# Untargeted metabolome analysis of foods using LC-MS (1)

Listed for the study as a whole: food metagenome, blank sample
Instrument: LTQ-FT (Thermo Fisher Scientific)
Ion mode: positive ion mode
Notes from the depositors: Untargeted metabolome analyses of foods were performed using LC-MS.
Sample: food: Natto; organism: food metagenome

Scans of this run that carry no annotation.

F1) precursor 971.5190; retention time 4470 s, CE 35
    468.5336		19
    582.8180		34
    599.2708		30
    688.2053		93
    729.4432		12
    778.9686		21
    792.9163		30
    842.4268		30
    884.7206		24
    933.2526		17
    954.5126		62
    955.5026		100

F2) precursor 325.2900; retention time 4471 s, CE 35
    212.1662		2
    268.2177		13
    269.1379		36
    308.3296		100

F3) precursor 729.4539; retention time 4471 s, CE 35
    299.9515		2
    331.0604		5
    430.2994		47
    515.4335		3
    543.3843		100
    662.8159		2
    711.3685		5

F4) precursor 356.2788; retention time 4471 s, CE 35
    105.9357		17
    119.8892		5
    230.1468		2
    244.1561		2
    251.2847		16
    269.1746		6
    279.0092		5
    289.2697		2
    307.2302		4
    310.2983		13
    314.3517		4
    320.8129		2
    333.9020		3
    337.2605		2
    338.2929		100
    339.0778		3

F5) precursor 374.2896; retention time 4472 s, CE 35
    356.3427		100

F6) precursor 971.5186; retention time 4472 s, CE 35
    365.3746		31
    424.2791		10
    460.2255		12
    515.0246		8
    524.4682		17
    582.3270		6
    602.8398		17
    617.5155		37
    629.5533		13
    631.1241		13
    649.5706		28
    688.5616		13
    732.6296		5
    733.5670		28
    735.0108		24
    758.9620		27
    771.3812		32
    773.7804		22
    805.6815		24
    854.8533		8
    879.1741		35
    898.9544		7
    943.1467		56
    944.7244		21
    954.2772		13
    955.2351		100

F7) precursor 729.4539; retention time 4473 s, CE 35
    331.2435		3
    430.3471		54
    515.4829		3
    543.2933		100
    640.2380		2
    711.5533		2

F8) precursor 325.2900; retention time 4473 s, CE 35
    184.8702		4
    224.1826		5
    239.1222		4
    246.1232		4
    247.2003		2
    264.1806		5
    268.2463		22
    269.1581		43
    296.1807		3
    307.1910		21
    308.3072		100

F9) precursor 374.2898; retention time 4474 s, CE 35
    356.3411		100

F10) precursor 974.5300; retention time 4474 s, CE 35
    463.3893		26
    536.8665		9
    582.9359		30
    589.5917		19
    601.2521		17
    632.2975		18
    644.0266		41
    645.1439		71
    689.5220		32
    721.7417		16
    731.7892		19
    747.2271		7
    770.5558		26
    787.2095		44
    799.5933		22
    825.6064		11
    854.7830		19
    861.9771		16
    862.6252		63
    883.1351		74
    898.3084		8
    922.3846		100
    936.6419		19
    940.5189		24
    947.3649		78
    955.1221		61

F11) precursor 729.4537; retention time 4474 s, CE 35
    331.1026		7
    430.2989		53
    497.2404		4
    515.1826		5
    543.3627		100
    563.3489		2
    608.2069		3
    654.5844		3
    711.4166		3
    720.7189		2

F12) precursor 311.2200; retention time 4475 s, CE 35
    196.8704		2
    225.0184		2
    237.1822		7
    239.1764		3
    253.1837		2
    255.1553		9
    265.0821		3
    275.2403		14
    283.1880		2
    293.2435		100
    299.8378		2

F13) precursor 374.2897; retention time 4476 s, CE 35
    356.2784		100

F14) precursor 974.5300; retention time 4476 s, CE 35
    276.8851		9
    330.8682		5
    332.3660		13
    343.4164		7
    444.3755		16
    470.8364		7
    543.1839		6
    552.9471		12
    642.9120		18
    644.6362		28
    646.2739		12
    803.5736		11
    824.3948		4
    868.0717		60
    882.6109		24
    892.4901		15
    899.2749		64
    899.9398		26
    914.8570		100
    933.4162		36
    955.8508		60
    956.7900		16

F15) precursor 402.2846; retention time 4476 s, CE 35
    366.3522		26
    374.2104		2
    384.2860		100
    385.1487		3

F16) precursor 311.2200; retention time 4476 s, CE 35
    134.9102		3
    158.0392		2
    237.0713		6
    253.1783		4
    255.0772		7
    265.1765		5
    275.2011		21
    293.1511		100

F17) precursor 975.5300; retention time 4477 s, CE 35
    681.3514		36
    694.4606		63
    828.9020		85
    876.7328		68
    877.6398		26
    898.2857		100
    908.6564		75

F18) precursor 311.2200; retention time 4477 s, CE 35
    161.0047		2
    168.9780		2
    237.1707		6
    247.3004		2
    253.1898		3
    255.0110		9
    257.0311		2
    265.0902		4
    267.2857		3
    275.2372		9
    283.1632		4
    293.1548		100
    302.1241		3

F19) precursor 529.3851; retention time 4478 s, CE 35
    362.3138		16
    380.4138		25
    398.3110		100
    475.4241		5
    493.2880		8
    511.4832		14

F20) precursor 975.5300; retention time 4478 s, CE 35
    351.7719		18
    401.8897		14
    498.1696		12
    544.5472		49
    552.4894		39
    565.9033		76
    619.8732		20
    650.7681		13
    690.6508		41
    698.5107		19
    712.5422		31
    753.9315		77
    789.5125		39
    790.9272		54
    804.7642		5
    806.7064		15
    816.4068		10
    817.7509		84
    823.4798		8
    828.3692		9
    844.5800		32
    850.5893		12
    857.7756		16
    859.7075		13
    882.5393		50
    897.8736		21
    923.6490		18
    931.5343		52
    932.9660		13
    939.8951		29
    946.6094		33
    947.6395		12
    957.3201		100

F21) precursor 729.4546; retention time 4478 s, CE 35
    263.1602		8
    321.1663		5
    331.1984		4
    410.3302		5
    430.2137		44
    431.2689		18
    468.1259		14
    515.1152		3
    516.0761		4
    543.2838		100
    544.4164		44
    565.0806		3
    640.8344		3
    642.3674		3
    682.7308		3

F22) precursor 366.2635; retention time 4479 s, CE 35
    105.9793		6
    141.8713		3
    147.0455		8
    151.1079		4
    162.9051		5
    185.9063		3
    187.1422		4
    201.2295		3
    230.0789		3
    243.1760		21
    249.1515		6
    252.1548		3
    256.1263		4
    261.2078		100
    262.9718		4
    268.2660		3
    270.1351		8
    282.1310		10
    296.1552		5
    321.8441		2
    330.1667		10
    331.3198		4
    343.1442		2
    347.0888		3
    348.2436		55
    350.7485		25
    352.1531		6

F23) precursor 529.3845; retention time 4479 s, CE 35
    362.3190		19
    380.3894		17
    398.3654		100
    475.2309		3
    493.4684		12
    511.3923		16

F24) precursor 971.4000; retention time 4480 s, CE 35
    316.1649		10
    365.2872		25
    486.0240		16
    505.2166		67
    533.8105		37
    545.5079		27
    581.8633		48
    583.1938		50
    620.1744		33
    644.6726		9
    667.5566		52
    668.6257		47
    674.4062		43
    693.3069		56
    719.4620		18
    749.5396		23
    752.2166		39
    820.9783		55
    838.9725		33
    840.3426		45
    844.9162		43
    864.0090		39
    868.7307		15
    873.9641		52
    903.6257		34
    920.3301		53
    921.9390		28
    922.9427		100
    934.6950		39
    942.8221		18

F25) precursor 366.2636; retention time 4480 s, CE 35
    105.9461		9
    142.0244		3
    163.0591		3
    172.0941		3
    200.9778		3
    215.0169		2
    216.1065		2
    243.2128		36
    244.1438		3
    258.2082		4
    261.2018		100
    268.1028		5
    278.0648		5
    279.2567		2
    284.0369		2
    292.2852		3
    296.2185		4
    306.2540		11
    320.3940		4
    330.3070		12
    348.2642		46
    356.7017		4

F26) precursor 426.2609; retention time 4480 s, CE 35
    285.3556		46
    295.0233		2
    365.1411		3
    398.3081		17
    408.2953		100

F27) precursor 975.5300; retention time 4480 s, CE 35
    406.4012		35
    520.2285		34
    530.5828		49
    560.3986		49
    779.7471		97
    828.5865		45
    855.5942		53
    866.9149		41
    889.2811		19
    894.9864		100
    900.3134		98

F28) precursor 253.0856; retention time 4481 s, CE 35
    125.0687		2
    129.0057		4
    135.0568		4
    136.0202		3
    144.0318		3
    148.8279		4
    151.0101		100
    151.8988		7
    158.1098		3
    161.0601		6
    167.1033		6
    179.0391		6
    185.1025		4
    190.0482		6
    194.0801		3
    195.2050		3
    197.1160		17
    199.2073		3
    206.1575		3
    207.1788		9
    217.2502		19
    223.8113		6
    225.0934		23
    226.0869		10
    235.1617		68
    236.1876		7
    238.1520		26
    239.2235		5
    244.1526		4

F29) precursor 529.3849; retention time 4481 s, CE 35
    362.3038		15
    380.3884		19
    398.3143		100
    475.2224		3
    493.3686		8
    511.4974		16

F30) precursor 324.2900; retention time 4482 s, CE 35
    212.2068		3
    268.1732		100
    307.3209		74

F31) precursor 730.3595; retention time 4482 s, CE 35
    263.0893		16
    292.8136		2
    321.0242		14
    410.1841		21
    430.2364		28
    431.3011		11
    468.2791		34
    515.3285		3
    543.2741		100
    544.3532		21
    565.1296		3
    632.8849		2
    705.4152		3

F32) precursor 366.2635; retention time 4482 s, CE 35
    105.9955		7
    163.0177		2
    172.0507		3
    173.1765		2
    177.2212		5
    187.0477		2
    200.2027		2
    201.9563		3
    230.2059		2
    243.1926		43
    261.2056		100
    267.9029		2
    270.1292		2
    272.1706		2
    279.1852		2
    282.2388		2
    284.2519		4
    285.9286		4
    296.1736		10
    305.3364		5
    306.2589		7
    310.0174		2
    320.2490		8
    322.1876		4
    330.2026		6
    348.3446		53
    351.1326		2

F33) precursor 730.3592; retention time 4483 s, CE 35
    263.1757		26
    293.2689		9
    321.1584		41
    331.2415		4
    410.3461		26
    430.2132		40
    431.4149		6
    468.1469		63
    543.3427		100
    544.4954		31
    565.2662		6
    640.4650		2
    641.5980		3
    712.4753		3

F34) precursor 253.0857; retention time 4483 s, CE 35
    121.0625		2
    129.0464		7
    140.1078		3
    140.9917		4
    151.0665		100
    151.9997		4
    155.1662		3
    164.9312		3
    167.1053		5
    168.9954		4
    171.0784		4
    176.9878		4
    179.1375		3
    194.2367		11
    197.1034		12
    207.1840		3
    208.9882		2
    211.1689		5
    211.9504		2
    215.9624		2
    217.1111		18
    225.1519		25
    235.2178		57
    236.2476		3
    238.0977		18
    239.0820		4
    251.3106		4

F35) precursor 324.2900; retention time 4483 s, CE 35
    212.1144		4
    245.1797		2
    268.1981		100
    306.7673		8

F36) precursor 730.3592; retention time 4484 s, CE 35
    245.2180		4
    263.1605		52
    264.1560		6
    271.1824		3
    294.1707		9
    321.1339		43
    322.0565		15
    331.0453		3
    351.1003		2
    410.2887		41
    411.2291		23
    412.4739		2
    430.2614		9
    431.2040		16
    432.2184		4
    468.1465		100
    469.2924		41
    487.3428		2
    543.1979		13
    544.3538		52
    565.1849		13
    566.3238		4
    590.9913		3
    598.7054		2
    601.4164		5
    626.6802		3
    639.3235		3
    666.1972		3
    694.7868		2
    712.4864		9
    722.4656		3

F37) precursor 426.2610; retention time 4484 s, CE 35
    261.2312		2
    285.2137		30
    398.3403		6
    408.1400		100

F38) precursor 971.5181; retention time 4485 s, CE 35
    435.7689		10
    441.8311		9
    469.1017		20
    469.7925		11
    473.1030		6
    485.2536		13
    581.4273		100
    588.4345		12
    593.1528		10
    644.8271		50
    662.7241		7
    704.0565		6
    704.8035		25
    709.7008		17
    746.6071		10
    766.3213		8
    780.6672		25
    788.5172		11
    800.5073		8
    807.3702		17
    809.5869		7
    822.7123		13
    825.2595		77
    833.4769		15
    858.5359		7
    871.5936		35
    872.3277		11
    889.9754		13
    905.1602		21
    910.8762		13
    921.7725		12
    922.8253		31
    925.1701		9
    927.6408		7
    952.6776		14
    956.4568		23

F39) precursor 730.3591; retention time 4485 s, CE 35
    263.0751		44
    271.1439		4
    293.2439		15
    321.0983		42
    331.1223		4
    410.2653		36
    430.3622		23
    431.2646		3
    440.4179		4
    468.2491		100
    543.2563		66
    544.3497		20
    565.2141		6
    639.5275		3
    642.1587		2
    691.0899		3
    707.3903		6
    711.6625		5
    712.5765		5

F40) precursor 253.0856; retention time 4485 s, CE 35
    108.8465		2
    120.9825		2
    125.0770		3
    128.9433		10
    133.0773		3
    135.1373		2
    138.9794		3
    147.1806		5
    151.0049		100
    152.1650		3
    154.8509		2
    165.0538		4
    167.1960		5
    177.0787		2
    179.1751		5
    183.1128		5
    188.9081		5
    195.0972		4
    197.2142		19
    206.2073		4
    207.0513		6
    211.1404		9
    217.1142		15
    225.2055		13
    226.1546		2
    235.1074		68
    238.0669		32
    238.9683		4
